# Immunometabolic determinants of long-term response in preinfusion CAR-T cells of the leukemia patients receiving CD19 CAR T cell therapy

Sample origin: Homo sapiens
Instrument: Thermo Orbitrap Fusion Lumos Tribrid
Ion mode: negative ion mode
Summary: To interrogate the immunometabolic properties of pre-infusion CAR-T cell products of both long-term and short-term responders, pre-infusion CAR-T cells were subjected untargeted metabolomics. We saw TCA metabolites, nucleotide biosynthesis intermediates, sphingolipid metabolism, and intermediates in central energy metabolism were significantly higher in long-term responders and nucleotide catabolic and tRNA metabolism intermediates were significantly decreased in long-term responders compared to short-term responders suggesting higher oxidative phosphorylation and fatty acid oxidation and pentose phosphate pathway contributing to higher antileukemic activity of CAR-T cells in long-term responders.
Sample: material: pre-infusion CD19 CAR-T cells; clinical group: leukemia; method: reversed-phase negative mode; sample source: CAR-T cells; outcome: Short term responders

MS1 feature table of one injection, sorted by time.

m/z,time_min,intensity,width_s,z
507.0741,1.23,2.1e5,4,-
808.3127,1.23,2.1e5,8,-
645.0978,1.23,1.9e5,2,-
784.1212,1.23,1.6e5,3,-
527.9752,1.23,1.6e5,4,1
517.0046,1.23,1.6e5,4,1
495.0013,1.23,1.5e5,3,-
557.0014,1.23,1.5e5,4,-
503.0332,1.23,1.4e5,3,-
277.7708,1.23,1.3e5,9,-
437.9630,1.23,1.2e5,3,-
203.8434,1.23,1.2e5,26,-
461.9634,1.23,1.2e5,4,-
667.0811,1.23,1.2e5,3,-
497.9857,1.23,1.1e5,4,1
780.0796,1.23,9.9e4,3,-
617.0046,1.23,9.9e4,5,-
537.0639,1.23,9.0e4,3,-
410.9335,1.23,8.7e4,3,1
469.9701,1.23,8.6e4,3,-
118.9329,1.23,8.5e4,54,-
119.9472,1.23,7.6e4,4,-
550.9634,1.23,7.5e4,4,-
259.8165,1.23,6.7e4,17,-
206.8398,1.23,6.3e4,17,-
525.9309,1.23,6.3e4,3,-
344.0274,1.23,6.1e4,4,-
523.9335,1.23,5.9e4,4,-
552.9608,1.23,5.7e4,4,-
446.9108,1.23,5.5e4,4,-
576.9864,1.23,5.2e4,4,-
482.8874,1.23,5.2e4,4,-
202.1025,1.24,3.9e5,3,-
202.4727,1.24,3.3e5,6,3
431.1052,1.24,2.9e5,3,1
777.1626,1.24,2.2e5,3,-
202.0494,1.24,2.2e5,6,-
493.0040,1.24,2.1e5,3,-
409.0972,1.24,2.0e5,4,-
779.1605,1.24,1.6e5,2,-
491.9984,1.24,1.6e5,4,-
308.0994,1.24,1.6e5,5,-
736.1384,1.24,1.6e5,3,-
505.9461,1.24,1.5e5,2,-
781.2041,1.24,1.5e5,2,-
433.0044,1.24,1.3e5,3,-
127.0152,1.24,1.2e5,47,-
839.1628,1.24,1.2e5,2,-
131.0352,1.24,1.0e5,59,-
523.0904,1.24,8.8e4,3,-
579.0050,1.24,8.7e4,4,-
505.0301,1.24,8.0e4,4,-
519.0274,1.24,7.9e4,4,-
835.1194,1.24,7.3e4,2,-
772.1159,1.24,7.3e4,3,-
741.1852,1.24,7.1e4,2,-
428.0024,1.24,7.1e4,3,-
407.0233,1.24,6.8e4,3,-
589.9750,1.24,6.4e4,3,-
463.9810,1.24,6.3e4,3,-
529.0563,1.24,6.0e4,3,-
585.9339,1.24,6.0e4,5,-
385.0997,1.24,6.0e4,2,-
443.0349,1.24,5.8e4,3,-
579.2088,1.24,5.7e4,3,-
208.8247,1.24,5.4e4,19,-
490.9636,1.24,5.2e4,3,-
255.8226,1.25,1.7e5,17,-
126.9052,1.25,1.3e5,169,-
508.0144,1.25,1.2e5,4,-
513.0613,1.25,1.2e5,4,-
549.9572,1.25,1.2e5,4,-
487.9568,1.25,1.1e5,4,-
557.0812,1.25,9.8e4,3,-
399.0684,1.25,9.5e4,3,-
343.9953,1.25,8.8e4,6,-
529.9232,1.25,8.1e4,4,-
489.9538,1.25,7.0e4,4,-
457.0516,1.25,7.0e4,3,-
114.9344,1.26,4.1e5,10,-
159.8605,1.26,3.5e5,29,-
202.0994,1.26,3.2e5,7,-
163.8473,1.26,3.1e5,19,-
161.8504,1.26,3.0e5,29,-
118.9271,1.26,2.6e5,2,-
201.6861,1.26,2.2e5,6,-
202.1056,1.26,2.2e5,4,-
257.8196,1.26,1.7e5,18,-
241.7939,1.26,1.7e5,20,-
201.9990,1.26,1.4e5,7,-
279.7678,1.26,1.2e5,8,-
110.9760,1.26,1.1e5,3,-
243.7908,1.26,1.1e5,21,-
189.8711,1.26,1.0e5,20,-
165.8443,1.26,9.4e4,19,-
134.8656,1.26,5.2e4,21,-
473.5927,1.27,1.2e5,2,-
211.8311,1.27,1.0e5,29,-
256.8468,1.27,9.0e4,19,-
402.0118,1.27,7.2e4,18,-
197.8199,1.27,6.8e4,10,-
970.1748,1.27,6.1e4,2,-
332.0314,1.28,6.2e4,4,-
121.0297,1.28,6.1e4,100,-
125.0012,1.28,5.8e4,3,-
231.8637,1.28,2.5e5,19,-
187.8740,1.28,1.5e5,20,-
694.9642,1.28,1.5e5,4,1
686.0161,1.28,1.4e5,4,1
111.0203,1.28,1.2e5,24,-
170.8713,1.28,1.2e5,27,-
574.0606,1.28,1.2e5,4,-
748.0162,1.28,1.0e5,4,-
696.0451,1.28,8.5e4,4,-
116.9311,1.28,8.2e4,8,-
730.9415,1.28,7.4e4,3,-
133.9921,1.28,7.0e4,3,-
665.0705,1.28,6.1e4,3,-
726.0348,1.29,1.4e5,4,1
102.9570,1.29,9.9e4,18,-
716.9455,1.29,6.4e4,3,-
727.9824,1.29,6.0e4,4,-
234.8689,1.29,5.6e4,7,-
726.9752,1.29,5.3e4,4,-
164.9574,1.30,3.6e5,20,-
118.9271,1.30,2.5e5,7,-
126.8812,1.30,1.0e5,27,-
199.9007,1.31,9.3e4,19,-
128.8783,1.31,7.2e4,27,-
114.9343,1.32,3.6e5,7,-
251.8225,1.32,1.2e5,14,-
202.1150,1.32,7.5e4,3,-
223.9020,1.32,6.0e4,16,-
220.8145,1.33,3.8e5,4,-
241.8924,1.33,3.4e5,14,-
222.8116,1.33,1.2e5,4,-
172.8681,1.33,7.8e4,27,-
228.8462,1.34,5.6e4,6,-
230.8434,1.34,5.5e4,4,-
580.0473,1.35,1.1e5,6,1
610.9767,1.35,7.5e4,6,1
221.9027,1.36,9.8e4,6,-
190.9735,1.36,8.9e4,4,-
212.9548,1.36,7.1e4,4,-
252.9734,1.36,6.9e4,4,-
115.0039,1.37,1.9e5,4,-
231.9318,1.37,1.2e5,10,-
191.0201,1.37,8.8e4,6,-
232.9397,1.37,8.1e4,4,-
187.9420,1.37,7.2e4,7,-
272.9323,1.37,6.3e4,4,-
222.9840,1.37,6.0e4,4,-
115.9210,1.38,1.8e5,15,-
604.0709,1.38,1.2e5,6,1
123.8781,1.38,5.2e4,20,-
219.8460,1.39,8.7e4,17,-
309.8801,1.39,8.3e4,13,-
129.8675,1.39,6.2e4,26,-
127.8704,1.40,3.8e5,2,-
227.8947,1.40,2.8e5,19,-
135.9023,1.40,2.5e5,17,-
342.8255,1.40,9.6e4,12,-
136.8948,1.40,8.3e4,15,-
213.8735,1.40,6.2e4,19,-
156.8951,1.40,5.5e4,168,-
197.9035,1.41,2.9e5,18,-
166.0182,1.41,1.9e5,4,-
426.0228,1.41,1.3e5,28,-
184.9165,1.41,8.2e4,27,-
159.8941,1.41,5.8e4,46,-
371.9016,1.41,5.6e4,12,-
112.9994,1.42,2.4e5,10,-
118.9270,1.42,2.3e5,2,-
180.8999,1.42,1.5e5,23,-
307.8566,1.42,6.8e4,11,-
114.9343,1.43,3.6e5,4,-
261.8513,1.43,2.1e5,13,-
420.8417,1.43,9.0e4,11,-
137.8993,1.43,8.3e4,26,-
410.8131,1.43,6.7e4,12,-
329.8390,1.43,5.5e4,11,-
247.0937,1.43,5.3e4,4,-
202.0570,1.44,1.9e5,5,-
352.8542,1.44,1.6e5,11,-
219.8630,1.44,1.3e5,19,-
524.9399,1.44,8.5e4,11,-
146.9237,1.44,6.5e4,10,-
146.0462,1.44,1.4e5,5,-
136.9100,1.44,9.2e4,26,-
135.0508,1.44,8.3e4,200,-
192.9296,1.44,8.2e4,13,-
150.0425,1.44,5.4e4,4,-
119.9077,1.45,1.0e5,9,-
202.0612,1.46,4.2e5,5,-
202.4734,1.46,2.3e5,6,-
202.0993,1.46,1.9e5,3,-
462.9473,1.46,1.7e5,5,1
201.6819,1.46,1.6e5,4,-
489.9342,1.46,1.6e5,3,1
479.9051,1.46,9.9e4,3,-
